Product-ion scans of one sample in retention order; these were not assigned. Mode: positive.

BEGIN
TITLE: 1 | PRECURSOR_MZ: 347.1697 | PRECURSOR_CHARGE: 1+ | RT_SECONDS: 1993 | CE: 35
{101.991, 39}; {102.003, 43}; {102.007, 38}; {109.883, 42}; {115.988, 38}; {124.831, 42}
{127.145, 51}; {180.089, 58}; {216.805, 51}; {244.200, 44}; {273.999, 53}; {274.015, 43}
{274.086, 85}; {334.850, 100}
END

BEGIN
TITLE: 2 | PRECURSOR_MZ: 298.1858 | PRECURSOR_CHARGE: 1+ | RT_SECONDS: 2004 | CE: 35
{240.136, 6}; {253.128, 100}
END

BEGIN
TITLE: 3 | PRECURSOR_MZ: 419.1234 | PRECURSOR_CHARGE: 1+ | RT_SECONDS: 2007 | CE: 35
{273.090, 4}; {287.082, 100}
END

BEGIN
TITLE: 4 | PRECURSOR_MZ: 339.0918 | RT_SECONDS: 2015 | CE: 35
{97.025, 14}; {121.986, 12}; {177.055, 29}; {183.078, 100}; {183.914, 17}; {183.957, 11}
{274.866, 11}; {303.112, 51}; {320.974, 12}; {321.096, 19}; {321.123, 87}; {334.846, 19}
END

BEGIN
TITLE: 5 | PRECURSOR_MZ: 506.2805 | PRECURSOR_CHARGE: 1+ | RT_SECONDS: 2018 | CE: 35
{327.201, 100}
END

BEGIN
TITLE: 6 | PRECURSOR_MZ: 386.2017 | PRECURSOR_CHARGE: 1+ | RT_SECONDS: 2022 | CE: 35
{98.861, 70}; {108.851, 42}; {108.854, 34}; {124.108, 37}; {131.103, 42}; {143.984, 47}
{148.184, 40}; {207.989, 52}; {218.034, 36}; {245.834, 63}; {271.728, 35}; {276.218, 47}
{276.255, 54}; {381.040, 100}
END

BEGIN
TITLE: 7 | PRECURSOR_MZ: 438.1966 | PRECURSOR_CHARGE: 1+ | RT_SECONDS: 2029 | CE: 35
{124.848, 46}; {125.030, 79}; {195.164, 57}; {259.247, 66}; {260.972, 40}; {261.009, 78}
{263.000, 47}; {381.008, 100}; {383.715, 69}; {409.122, 44}; {409.227, 60}; {409.263, 95}
{409.303, 41}; {417.783, 43}
END

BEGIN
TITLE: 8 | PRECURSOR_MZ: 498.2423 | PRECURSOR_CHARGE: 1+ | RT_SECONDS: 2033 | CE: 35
{162.855, 69}; {180.073, 46}; {215.818, 45}; {215.841, 41}; {259.973, 64}; {309.000, 46}
{316.124, 42}; {409.246, 60}; {409.265, 43}; {409.309, 37}; {416.668, 52}; {423.663, 49}
{423.835, 40}; {438.681, 100}
END

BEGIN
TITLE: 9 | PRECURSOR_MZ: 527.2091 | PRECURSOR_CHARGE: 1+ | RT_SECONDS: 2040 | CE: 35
{141.835, 4}; {155.044, 5}; {155.050, 5}; {228.164, 4}; {289.301, 6}; {337.089, 7}
{365.157, 100}; {365.349, 5}; {441.998, 11}; {468.126, 4}
END

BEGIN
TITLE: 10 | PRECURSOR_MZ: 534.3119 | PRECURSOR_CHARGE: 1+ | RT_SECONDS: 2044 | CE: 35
{327.202, 100}
END

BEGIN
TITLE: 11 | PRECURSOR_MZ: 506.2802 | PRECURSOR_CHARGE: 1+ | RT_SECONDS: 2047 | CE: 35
{327.202, 99}; {328.205, 100}
END

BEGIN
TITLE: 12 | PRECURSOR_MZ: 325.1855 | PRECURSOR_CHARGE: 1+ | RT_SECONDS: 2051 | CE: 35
{268.144, 100}; {269.148, 22}
END

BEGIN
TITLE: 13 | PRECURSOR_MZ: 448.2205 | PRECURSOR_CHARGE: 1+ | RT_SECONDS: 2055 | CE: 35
{147.976, 27}; {150.085, 28}; {165.826, 26}; {188.795, 31}; {206.821, 39}; {242.761, 31}
{242.791, 29}; {295.291, 35}; {297.791, 26}; {337.022, 33}; {386.087, 57}; {402.752, 35}
{409.260, 100}; {412.349, 35}
END

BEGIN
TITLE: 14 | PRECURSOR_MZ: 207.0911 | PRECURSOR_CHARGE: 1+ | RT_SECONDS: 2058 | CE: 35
{189.067, 100}; {207.091, 8}
END

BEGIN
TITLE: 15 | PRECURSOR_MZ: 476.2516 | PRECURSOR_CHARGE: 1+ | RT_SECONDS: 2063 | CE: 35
{146.187, 5}; {150.074, 5}; {200.925, 8}; {233.121, 64}; {251.131, 88}; {295.135, 5}
{381.096, 7}; {395.174, 71}; {409.269, 16}; {412.992, 6}; {413.184, 100}; {445.749, 5}
{452.668, 5}; {460.894, 7}
END

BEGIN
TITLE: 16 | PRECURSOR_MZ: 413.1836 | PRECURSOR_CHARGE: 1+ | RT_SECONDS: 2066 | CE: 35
{104.077, 45}; {122.834, 43}; {145.856, 40}; {145.868, 34}; {147.810, 36}; {202.788, 68}
{215.151, 37}; {219.032, 36}; {241.966, 56}; {325.296, 35}; {334.844, 42}; {334.864, 53}
{334.934, 35}; {409.264, 100}
END

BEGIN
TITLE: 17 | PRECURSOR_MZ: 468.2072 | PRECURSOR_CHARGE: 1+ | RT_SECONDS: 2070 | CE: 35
{132.112, 60}; {137.940, 100}; {145.963, 91}; {206.062, 60}; {221.849, 69}; {246.990, 57}
{247.000, 64}; {302.197, 71}; {312.256, 59}; {327.701, 82}; {327.733, 55}; {395.157, 65}
{409.259, 88}; {409.292, 56}
END

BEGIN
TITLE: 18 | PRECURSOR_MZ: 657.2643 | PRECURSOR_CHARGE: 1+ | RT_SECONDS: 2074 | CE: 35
{189.068, 28}; {207.091, 100}; {379.139, 5}; {397.150, 39}; {415.160, 31}; {433.167, 6}
END

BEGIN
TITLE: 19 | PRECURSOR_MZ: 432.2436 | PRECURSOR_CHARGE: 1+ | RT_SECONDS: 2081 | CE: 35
{253.164, 100}
END

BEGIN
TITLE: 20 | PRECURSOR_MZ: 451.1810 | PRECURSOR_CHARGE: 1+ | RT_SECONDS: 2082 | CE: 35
{130.150, 22}; {130.157, 22}; {134.024, 26}; {154.961, 20}; {157.919, 23}; {157.925, 26}
{172.870, 18}; {201.801, 22}; {372.032, 21}; {380.721, 24}; {409.188, 28}; {409.263, 100}
END

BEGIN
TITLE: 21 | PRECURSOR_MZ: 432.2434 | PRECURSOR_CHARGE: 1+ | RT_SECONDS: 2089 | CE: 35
{253.164, 100}; {254.168, 79}
END

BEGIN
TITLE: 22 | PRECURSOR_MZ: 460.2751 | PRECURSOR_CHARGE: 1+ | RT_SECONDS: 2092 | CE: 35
{253.165, 100}
END

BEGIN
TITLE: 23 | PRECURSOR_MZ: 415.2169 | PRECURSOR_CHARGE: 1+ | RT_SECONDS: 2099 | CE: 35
{105.896, 61}; {143.115, 83}; {147.822, 43}; {197.839, 45}; {220.832, 49}; {220.876, 47}
{220.906, 55}; {260.263, 54}; {374.193, 58}; {381.099, 43}; {384.091, 60}; {389.420, 58}
{397.034, 56}; {397.145, 100}
END

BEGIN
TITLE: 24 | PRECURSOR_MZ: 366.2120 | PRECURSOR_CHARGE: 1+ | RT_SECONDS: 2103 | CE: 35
{95.015, 37}; {133.101, 59}; {139.090, 30}; {139.102, 39}; {139.109, 58}; {154.995, 52}
{164.913, 33}; {176.228, 44}; {218.891, 62}; {295.155, 74}; {301.856, 37}; {313.093, 29}
{313.131, 33}; {331.173, 100}
END

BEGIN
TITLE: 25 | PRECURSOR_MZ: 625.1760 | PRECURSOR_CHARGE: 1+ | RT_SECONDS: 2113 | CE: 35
{286.048, 7}; {301.071, 100}; {445.265, 57}; {446.268, 7}; {463.124, 6}
END

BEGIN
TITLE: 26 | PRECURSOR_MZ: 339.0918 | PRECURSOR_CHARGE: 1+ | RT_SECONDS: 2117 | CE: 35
{136.112, 19}; {136.120, 20}; {158.965, 17}; {177.055, 44}; {205.099, 61}; {206.102, 100}
{206.129, 18}; {243.275, 25}; {245.094, 23}; {258.891, 19}; {259.012, 24}; {286.338, 19}
{286.355, 19}; {326.356, 19}
END

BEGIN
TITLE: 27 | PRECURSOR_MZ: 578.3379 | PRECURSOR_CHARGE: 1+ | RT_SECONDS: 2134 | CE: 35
{149.148, 6}; {155.804, 6}; {205.839, 7}; {205.888, 5}; {335.704, 10}; {371.228, 100}
{442.009, 14}; {442.170, 7}; {456.257, 5}; {459.041, 6}; {489.546, 8}; {504.857, 6}
{504.912, 6}; {526.176, 9}
END

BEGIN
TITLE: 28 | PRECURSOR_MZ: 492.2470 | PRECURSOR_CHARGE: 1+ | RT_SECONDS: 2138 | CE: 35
{140.063, 27}; {181.205, 19}; {218.208, 24}; {277.146, 89}; {279.829, 19}; {295.157, 72}
{381.029, 32}; {409.254, 43}; {439.199, 100}; {441.993, 27}; {442.030, 25}; {457.210, 77}
{459.500, 25}; {469.228, 22}
END

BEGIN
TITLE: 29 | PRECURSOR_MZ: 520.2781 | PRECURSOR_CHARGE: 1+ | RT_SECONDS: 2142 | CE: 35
{189.094, 61}; {277.147, 100}; {295.157, 58}; {439.199, 39}; {457.210, 7}
END

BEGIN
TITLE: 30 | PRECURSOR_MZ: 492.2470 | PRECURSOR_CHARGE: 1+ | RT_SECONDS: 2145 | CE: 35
{139.858, 21}; {157.169, 25}; {167.870, 21}; {196.238, 28}; {218.227, 22}; {226.279, 26}
{315.722, 22}; {315.744, 29}; {358.873, 27}; {432.750, 33}; {440.201, 100}; {440.389, 27}
{442.023, 67}; {458.215, 70}
END

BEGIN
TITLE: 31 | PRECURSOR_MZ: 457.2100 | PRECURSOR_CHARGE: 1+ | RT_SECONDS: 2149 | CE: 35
{186.056, 40}; {206.123, 32}; {288.870, 29}; {311.809, 28}; {322.088, 40}; {325.092, 100}
{334.855, 43}; {339.092, 79}; {340.096, 89}; {340.123, 30}; {355.712, 43}; {369.084, 29}
{442.010, 94}; {448.740, 33}
END

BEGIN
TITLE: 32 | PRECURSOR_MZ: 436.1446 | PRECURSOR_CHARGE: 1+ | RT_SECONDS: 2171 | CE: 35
{175.035, 43}; {191.937, 40}; {197.864, 47}; {240.289, 48}; {265.830, 44}; {306.150, 39}
{306.168, 39}; {351.983, 45}; {360.108, 47}; {363.303, 41}; {381.057, 100}; {398.766, 43}
{398.890, 38}; {401.479, 46}
END

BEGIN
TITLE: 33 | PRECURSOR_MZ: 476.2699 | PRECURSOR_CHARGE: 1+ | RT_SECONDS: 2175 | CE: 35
{297.190, 100}; {298.194, 11}
END

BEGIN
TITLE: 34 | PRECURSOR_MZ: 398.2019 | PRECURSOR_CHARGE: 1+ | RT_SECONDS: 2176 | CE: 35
{127.841, 28}; {127.850, 25}; {135.167, 27}; {143.831, 35}; {227.174, 33}; {243.870, 37}
{272.919, 42}; {297.141, 31}; {308.745, 30}; {308.822, 35}; {334.853, 87}; {336.329, 27}
{370.392, 28}; {381.038, 100}
END

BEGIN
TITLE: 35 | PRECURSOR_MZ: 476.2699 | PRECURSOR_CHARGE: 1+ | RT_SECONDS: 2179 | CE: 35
{297.190, 100}; {298.194, 50}
END

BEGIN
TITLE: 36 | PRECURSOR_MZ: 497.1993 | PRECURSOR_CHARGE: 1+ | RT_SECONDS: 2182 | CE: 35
{185.074, 7}; {205.105, 9}; {227.829, 7}; {262.287, 9}; {308.713, 7}; {335.146, 100}
{337.166, 7}; {337.180, 5}; {354.980, 7}; {393.047, 5}; {410.212, 8}; {441.369, 7}
{480.442, 16}; {497.199, 62}
END

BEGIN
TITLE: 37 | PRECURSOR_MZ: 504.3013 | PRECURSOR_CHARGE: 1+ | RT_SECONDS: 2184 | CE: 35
{297.191, 100}
END

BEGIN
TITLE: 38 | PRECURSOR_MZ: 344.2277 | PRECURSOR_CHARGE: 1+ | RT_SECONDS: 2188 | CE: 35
{327.201, 100}
END

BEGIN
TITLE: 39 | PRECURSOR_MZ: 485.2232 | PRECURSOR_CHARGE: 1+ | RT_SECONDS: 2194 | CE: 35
{127.830, 49}; {144.125, 62}; {163.906, 87}; {163.927, 53}; {163.935, 62}; {194.814, 66}
{229.051, 54}; {334.851, 100}; {397.900, 61}; {439.335, 90}; {442.420, 61}; {442.477, 47}
{459.086, 49}; {462.366, 48}
END

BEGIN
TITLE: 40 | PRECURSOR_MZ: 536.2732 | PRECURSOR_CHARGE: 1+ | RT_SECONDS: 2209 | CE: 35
{233.122, 5}; {321.172, 100}; {442.006, 4}; {526.198, 6}
END

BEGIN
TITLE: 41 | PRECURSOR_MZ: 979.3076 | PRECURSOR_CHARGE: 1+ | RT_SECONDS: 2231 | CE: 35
{334.864, 52}; {348.129, 23}; {350.958, 26}; {417.972, 28}; {425.023, 55}; {526.207, 100}
{613.653, 22}; {699.092, 28}; {699.242, 23}; {699.385, 28}; {707.558, 29}; {815.264, 35}
{849.715, 27}; {885.876, 24}
END

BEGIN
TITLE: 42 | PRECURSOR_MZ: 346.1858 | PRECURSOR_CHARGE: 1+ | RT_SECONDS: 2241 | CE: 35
{85.010, 37}; {99.042, 44}; {100.911, 46}; {125.088, 44}; {130.856, 61}; {130.865, 41}
{149.165, 36}; {191.148, 40}; {191.180, 44}; {229.737, 38}; {229.745, 44}; {231.972, 38}
{231.990, 45}; {325.047, 100}
END

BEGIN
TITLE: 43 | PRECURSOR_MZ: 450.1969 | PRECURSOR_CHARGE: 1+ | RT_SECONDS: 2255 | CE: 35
{225.013, 49}; {225.048, 38}; {284.753, 33}; {287.089, 56}; {287.111, 100}; {288.094, 75}
{288.115, 93}; {291.960, 34}; {396.230, 92}; {400.942, 35}; {408.001, 34}; {413.285, 41}
{430.750, 44}; {430.789, 49}
END

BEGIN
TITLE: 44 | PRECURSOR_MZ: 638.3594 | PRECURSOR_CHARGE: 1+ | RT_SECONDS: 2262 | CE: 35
{459.281, 100}; {526.180, 7}; {526.218, 5}; {567.250, 4}
END

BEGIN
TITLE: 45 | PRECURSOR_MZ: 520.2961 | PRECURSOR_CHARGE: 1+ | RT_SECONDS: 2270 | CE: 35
{341.217, 100}; {342.220, 22}
END

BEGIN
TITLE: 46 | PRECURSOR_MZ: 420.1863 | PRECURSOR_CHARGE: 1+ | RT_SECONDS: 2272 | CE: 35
{109.149, 18}; {149.079, 20}; {149.134, 17}; {152.923, 20}; {170.996, 34}; {195.965, 20}
{216.234, 19}; {254.955, 18}; {259.060, 16}; {259.081, 48}; {295.102, 100}; {301.999, 18}
{334.853, 44}; {348.937, 27}
END

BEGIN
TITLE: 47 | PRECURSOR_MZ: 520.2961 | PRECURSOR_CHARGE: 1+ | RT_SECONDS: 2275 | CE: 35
{341.218, 100}; {342.221, 6}
END

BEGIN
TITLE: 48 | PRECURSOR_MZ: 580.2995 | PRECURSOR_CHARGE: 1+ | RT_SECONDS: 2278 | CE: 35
{365.199, 100}; {526.199, 7}; {527.253, 35}
END

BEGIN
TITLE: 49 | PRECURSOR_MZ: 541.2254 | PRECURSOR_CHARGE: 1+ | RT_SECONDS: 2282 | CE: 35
{179.027, 38}; {230.221, 39}; {230.253, 47}; {308.324, 44}; {369.254, 37}; {371.274, 41}
{379.176, 77}; {442.066, 39}; {480.250, 40}; {480.364, 36}; {480.507, 37}; {483.246, 44}
{493.283, 37}; {526.228, 100}
END

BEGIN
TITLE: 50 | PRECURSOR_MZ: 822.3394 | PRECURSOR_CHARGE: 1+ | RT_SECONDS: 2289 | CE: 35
{288.874, 25}; {322.031, 23}; {322.064, 23}; {334.852, 40}; {477.957, 23}; {478.266, 20}
{526.188, 87}; {604.846, 21}; {605.010, 21}; {605.125, 22}; {690.608, 100}; {718.199, 28}
{802.976, 20}; {803.283, 34}
END

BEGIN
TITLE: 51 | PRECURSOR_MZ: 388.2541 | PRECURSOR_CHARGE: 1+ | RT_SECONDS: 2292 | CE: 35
{371.228, 100}
END

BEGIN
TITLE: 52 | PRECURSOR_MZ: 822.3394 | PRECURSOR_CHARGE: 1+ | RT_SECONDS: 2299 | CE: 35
{230.969, 26}; {237.905, 20}; {284.301, 26}; {324.093, 44}; {385.145, 21}; {387.268, 24}
{548.108, 22}; {554.333, 22}; {561.392, 34}; {570.814, 22}; {581.210, 27}; {640.297, 24}
{640.408, 22}; {690.618, 100}
END

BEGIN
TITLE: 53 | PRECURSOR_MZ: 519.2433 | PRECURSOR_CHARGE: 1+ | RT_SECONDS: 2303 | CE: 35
{130.884, 41}; {253.166, 92}; {254.169, 97}; {271.060, 100}; {276.341, 25}; {332.073, 25}
{381.039, 63}; {431.194, 27}; {437.430, 33}; {442.212, 25}; {461.422, 30}; {471.945, 24}
{472.161, 28}; {480.248, 25}
END

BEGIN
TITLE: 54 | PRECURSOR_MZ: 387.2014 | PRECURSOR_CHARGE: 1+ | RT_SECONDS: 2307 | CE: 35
{104.000, 38}; {126.838, 29}; {179.943, 32}; {179.970, 27}; {179.980, 32}; {204.839, 27}
{236.993, 29}; {271.210, 26}; {283.321, 36}; {323.828, 30}; {323.905, 29}; {334.860, 100}
{346.704, 31}; {377.840, 31}
END

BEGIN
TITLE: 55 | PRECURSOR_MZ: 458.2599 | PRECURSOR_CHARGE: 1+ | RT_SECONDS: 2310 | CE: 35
{150.161, 33}; {150.883, 28}; {152.908, 28}; {172.029, 28}; {187.206, 68}; {210.976, 38}
{228.081, 47}; {293.968, 32}; {323.087, 100}; {334.862, 84}; {409.054, 38}; {413.659, 30}
{417.313, 34}; {417.901, 33}
END

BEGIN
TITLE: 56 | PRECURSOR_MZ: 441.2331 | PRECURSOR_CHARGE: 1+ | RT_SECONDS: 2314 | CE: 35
{114.082, 26}; {136.038, 37}; {186.095, 43}; {227.163, 31}; {288.037, 29}; {381.035, 100}
{381.063, 42}
END

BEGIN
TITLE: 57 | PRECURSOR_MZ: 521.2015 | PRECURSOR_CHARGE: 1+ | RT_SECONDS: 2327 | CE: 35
{149.133, 13}; {334.839, 17}; {334.869, 12}; {341.139, 18}; {341.217, 95}; {371.228, 100}
{371.257, 14}; {372.230, 21}; {381.042, 23}; {382.078, 12}; {405.879, 19}; {436.534, 18}
{439.889, 18}; {502.278, 20}
END

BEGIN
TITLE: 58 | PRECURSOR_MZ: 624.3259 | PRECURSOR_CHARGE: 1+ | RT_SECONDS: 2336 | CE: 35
{191.074, 8}; {367.180, 6}; {409.226, 100}; {526.190, 9}; {571.279, 17}
END

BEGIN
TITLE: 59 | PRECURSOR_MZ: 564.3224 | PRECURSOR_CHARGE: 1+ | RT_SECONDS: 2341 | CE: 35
{385.244, 100}; {386.247, 24}
END

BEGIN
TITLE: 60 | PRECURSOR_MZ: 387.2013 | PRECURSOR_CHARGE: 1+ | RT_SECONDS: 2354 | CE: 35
{172.101, 34}; {196.157, 41}; {196.219, 34}; {209.912, 44}; {223.264, 28}; {336.151, 33}
{381.047, 100}
END

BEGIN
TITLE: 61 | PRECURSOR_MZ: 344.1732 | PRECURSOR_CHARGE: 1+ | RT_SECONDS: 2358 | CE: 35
{113.107, 41}; {147.044, 70}; {158.848, 35}; {162.025, 54}; {162.795, 30}; {165.054, 79}
{195.787, 28}; {217.923, 30}; {275.091, 25}; {275.132, 35}; {300.701, 28}; {309.096, 54}
{327.200, 100}; {341.422, 27}
END

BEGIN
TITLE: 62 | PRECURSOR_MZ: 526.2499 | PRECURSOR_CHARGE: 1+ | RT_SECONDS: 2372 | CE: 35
{139.153, 53}; {139.861, 32}; {226.151, 28}; {252.116, 32}; {263.177, 34}; {361.849, 33}
{362.034, 31}; {381.032, 100}; {409.257, 78}; {431.806, 36}; {432.157, 29}; {494.272, 32}
{502.060, 34}; {502.266, 89}
END

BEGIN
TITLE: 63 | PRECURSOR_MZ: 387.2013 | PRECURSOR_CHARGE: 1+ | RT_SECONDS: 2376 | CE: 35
{97.995, 36}; {97.997, 58}; {108.123, 34}; {112.846, 34}; {122.018, 63}; {166.981, 38}
{169.092, 43}; {270.772, 39}; {295.319, 69}; {325.174, 34}; {325.196, 39}; {334.849, 69}
{371.230, 100}; {381.046, 80}
END

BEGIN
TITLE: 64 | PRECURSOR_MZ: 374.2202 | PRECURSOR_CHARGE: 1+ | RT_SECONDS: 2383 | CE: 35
{101.126, 50}; {135.907, 45}; {135.910, 50}; {135.920, 45}; {155.932, 70}; {155.945, 100}
{158.832, 47}; {159.991, 43}; {169.088, 43}; {182.805, 69}; {182.836, 50}; {205.915, 66}
{306.944, 89}; {334.847, 86}
END

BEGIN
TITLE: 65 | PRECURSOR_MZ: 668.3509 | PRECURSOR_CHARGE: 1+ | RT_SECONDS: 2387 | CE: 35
{235.100, 4}; {411.205, 7}; {453.252, 100}; {615.306, 12}
END

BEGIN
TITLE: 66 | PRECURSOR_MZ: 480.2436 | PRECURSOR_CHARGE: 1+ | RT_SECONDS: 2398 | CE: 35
{172.052, 28}; {185.016, 29}; {185.054, 28}; {185.062, 30}; {239.187, 29}; {249.760, 32}
{251.139, 46}; {273.027, 28}; {307.971, 32}; {381.034, 100}; {385.465, 33}; {409.263, 78}
{409.315, 46}; {422.227, 40}
END

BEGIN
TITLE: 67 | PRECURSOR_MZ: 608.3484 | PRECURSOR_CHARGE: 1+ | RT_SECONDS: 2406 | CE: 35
{429.270, 100}; {430.274, 23}
END

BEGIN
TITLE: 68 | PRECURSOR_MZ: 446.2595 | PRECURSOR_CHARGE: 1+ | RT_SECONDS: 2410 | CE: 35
{114.115, 9}; {165.942, 9}; {188.073, 7}; {211.930, 6}; {240.983, 6}; {259.210, 6}
{282.347, 7}; {334.862, 13}; {350.149, 6}; {381.046, 17}; {409.271, 15}; {429.235, 100}
{430.238, 85}; {442.066, 6}
END

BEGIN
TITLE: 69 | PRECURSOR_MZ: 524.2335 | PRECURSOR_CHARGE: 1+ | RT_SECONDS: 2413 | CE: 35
{135.846, 36}; {179.871, 47}; {277.972, 43}; {278.047, 49}; {278.142, 38}; {347.124, 98}
{354.658, 46}; {379.666, 59}; {381.045, 100}; {448.188, 44}; {493.791, 71}; {498.576, 60}
{499.516, 43}; {502.291, 83}
END

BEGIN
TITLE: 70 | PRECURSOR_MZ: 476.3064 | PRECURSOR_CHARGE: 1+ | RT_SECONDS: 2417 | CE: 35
{353.218, 5}; {381.050, 5}; {409.277, 5}; {459.280, 100}
END

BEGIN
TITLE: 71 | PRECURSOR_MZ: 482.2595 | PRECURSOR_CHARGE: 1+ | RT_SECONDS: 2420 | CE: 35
{129.924, 82}; {159.136, 43}; {215.019, 43}; {300.969, 83}; {315.723, 48}; {344.702, 48}
{368.093, 46}; {368.142, 57}; {381.039, 100}; {390.962, 56}; {420.479, 50}; {428.251, 49}
{428.319, 48}; {436.962, 52}
END

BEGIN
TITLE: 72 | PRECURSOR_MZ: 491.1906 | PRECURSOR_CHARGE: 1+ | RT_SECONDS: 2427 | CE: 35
{140.850, 15}; {162.876, 12}; {274.863, 14}; {278.209, 12}; {372.725, 12}; {381.052, 22}
{409.244, 31}; {416.381, 12}; {441.983, 20}; {442.021, 34}; {449.050, 17}; {459.025, 12}
{459.281, 100}; {480.456, 22}
END

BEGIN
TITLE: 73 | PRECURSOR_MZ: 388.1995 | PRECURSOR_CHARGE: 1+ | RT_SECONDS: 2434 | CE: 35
{129.104, 73}; {130.882, 51}; {130.890, 65}; {222.868, 58}; {222.902, 57}; {270.709, 48}
{357.980, 100}
END

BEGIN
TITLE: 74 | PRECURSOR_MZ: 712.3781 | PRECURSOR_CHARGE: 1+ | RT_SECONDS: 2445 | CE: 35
{235.102, 6}; {441.997, 5}; {497.278, 100}; {526.187, 17}
END

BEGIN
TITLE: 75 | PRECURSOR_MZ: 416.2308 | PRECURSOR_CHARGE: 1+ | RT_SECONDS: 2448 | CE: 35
{120.006, 34}; {120.141, 37}; {120.151, 35}; {130.006, 42}; {139.887, 39}; {148.816, 35}
{202.108, 72}; {252.066, 33}; {255.287, 32}; {306.958, 39}; {315.810, 32}; {364.406, 34}
{409.276, 100}; {411.182, 41}
END

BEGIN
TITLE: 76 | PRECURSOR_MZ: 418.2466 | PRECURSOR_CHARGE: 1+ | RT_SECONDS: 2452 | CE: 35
{115.008, 34}; {201.141, 31}; {235.744, 30}; {244.251, 28}; {282.808, 32}; {288.873, 32}
{312.968, 35}; {322.393, 35}; {353.214, 44}; {381.022, 50}; {400.082, 30}; {409.136, 29}
{409.265, 100}; {409.301, 30}
END

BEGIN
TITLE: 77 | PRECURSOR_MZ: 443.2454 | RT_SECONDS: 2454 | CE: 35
{147.044, 11}; {205.099, 39}; {277.169, 4}; {279.187, 5}; {296.211, 5}; {297.208, 100}
{425.218, 7}
END

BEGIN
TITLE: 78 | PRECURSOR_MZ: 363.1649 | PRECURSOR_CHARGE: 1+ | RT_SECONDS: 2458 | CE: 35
{100.010, 43}; {119.052, 55}; {119.071, 42}; {120.996, 39}; {154.129, 43}; {154.147, 41}
{179.972, 93}; {179.989, 41}; {204.041, 38}; {220.026, 60}; {220.081, 51}; {256.079, 100}
{259.719, 63}
END

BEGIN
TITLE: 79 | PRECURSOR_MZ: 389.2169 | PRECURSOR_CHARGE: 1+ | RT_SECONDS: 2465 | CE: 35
{108.937, 9}; {120.923, 8}; {120.942, 8}; {128.079, 7}; {227.125, 22}; {267.149, 49}
{288.334, 7}; {299.121, 100}; {323.223, 8}; {323.263, 8}; {357.087, 23}; {367.007, 9}
{380.846, 8}; {381.046, 17}
END

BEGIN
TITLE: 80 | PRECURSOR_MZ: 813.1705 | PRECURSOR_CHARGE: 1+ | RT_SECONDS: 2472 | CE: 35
{268.008, 8}; {271.060, 33}; {334.852, 11}; {337.865, 8}; {401.990, 9}; {433.114, 47}
{502.269, 16}; {526.187, 50}; {547.100, 11}; {565.120, 100}; {568.724, 11}; {600.537, 10}
{637.187, 8}; {750.182, 12}
END

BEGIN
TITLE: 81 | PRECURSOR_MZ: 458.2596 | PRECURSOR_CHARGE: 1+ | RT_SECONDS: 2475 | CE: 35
{279.180, 100}
END

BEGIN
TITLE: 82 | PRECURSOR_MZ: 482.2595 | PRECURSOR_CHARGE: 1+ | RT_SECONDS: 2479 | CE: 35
{140.102, 24}; {155.041, 33}; {328.784, 26}; {334.849, 63}; {334.886, 27}; {345.424, 29}
{373.901, 22}; {388.685, 21}; {388.833, 23}; {388.873, 24}; {393.344, 23}; {441.997, 100}
{446.054, 31}; {471.204, 38}
END

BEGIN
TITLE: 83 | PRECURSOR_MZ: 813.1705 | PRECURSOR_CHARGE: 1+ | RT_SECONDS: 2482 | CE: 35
{309.947, 4}; {317.069, 6}; {334.857, 9}; {386.041, 4}; {433.114, 19}; {442.009, 13}
{450.879, 4}; {502.284, 10}; {526.206, 10}; {552.513, 18}; {565.120, 100}; {566.125, 22}
{682.163, 9}; {690.613, 6}
END

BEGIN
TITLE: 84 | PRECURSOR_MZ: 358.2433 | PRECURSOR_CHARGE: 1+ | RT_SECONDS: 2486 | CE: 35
{341.216, 100}
END

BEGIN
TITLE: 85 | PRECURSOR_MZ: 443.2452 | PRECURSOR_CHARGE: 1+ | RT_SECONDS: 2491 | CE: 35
{147.044, 14}; {205.099, 100}; {206.103, 9}; {221.131, 6}; {279.188, 4}; {297.209, 67}
{298.212, 7}; {425.220, 14}
END

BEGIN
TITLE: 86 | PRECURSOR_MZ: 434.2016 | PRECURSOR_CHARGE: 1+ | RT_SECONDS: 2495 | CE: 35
{139.151, 60}; {139.157, 51}; {189.847, 52}; {194.015, 62}; {210.759, 48}; {210.791, 71}
{222.766, 45}; {224.003, 58}; {240.284, 49}; {251.852, 53}; {345.348, 63}; {415.058, 100}
{424.974, 47}; {425.000, 55}
END

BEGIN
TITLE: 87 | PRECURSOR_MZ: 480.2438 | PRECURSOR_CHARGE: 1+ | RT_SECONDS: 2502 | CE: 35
{128.965, 52}; {141.094, 33}; {183.852, 37}; {239.147, 51}; {242.154, 35}; {242.207, 47}
{264.205, 41}; {267.294, 34}; {306.943, 65}; {365.732, 39}; {381.037, 100}; {409.256, 48}
{441.998, 90}; {462.285, 88}
END

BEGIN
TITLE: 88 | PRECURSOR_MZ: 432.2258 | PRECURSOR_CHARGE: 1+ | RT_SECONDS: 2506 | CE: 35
{112.839, 28}; {112.855, 33}; {199.926, 28}; {199.956, 25}; {214.799, 33}; {231.795, 32}
{275.243, 26}; {300.973, 36}; {334.855, 44}; {381.041, 100}; {409.193, 30}; {409.236, 28}
{409.268, 65}; {410.339, 39}
END

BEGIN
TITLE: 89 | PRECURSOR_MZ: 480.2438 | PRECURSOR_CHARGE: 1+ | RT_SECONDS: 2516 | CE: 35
{211.138, 46}; {245.060, 40}; {245.130, 37}; {315.737, 100}; {403.447, 48}; {433.348, 44}
{467.191, 54}; {467.289, 44}
END

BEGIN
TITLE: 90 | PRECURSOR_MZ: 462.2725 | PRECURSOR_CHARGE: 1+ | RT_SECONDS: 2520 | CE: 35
{367.178, 6}; {409.225, 100}
END

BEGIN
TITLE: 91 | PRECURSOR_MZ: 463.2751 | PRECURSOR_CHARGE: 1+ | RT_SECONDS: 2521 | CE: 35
{368.181, 5}; {409.225, 8}; {410.227, 100}
END

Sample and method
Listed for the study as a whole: Petroselinum crispum, blank sample
MS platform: LTQ-FT (Thermo Fisher Scientific)
Run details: cultivar: Paramount; organism: Petroselinum crispum; treatment: greenhouse grown, 15N labeled; tissue: shoot
Study: LC-MS analysis of parsley
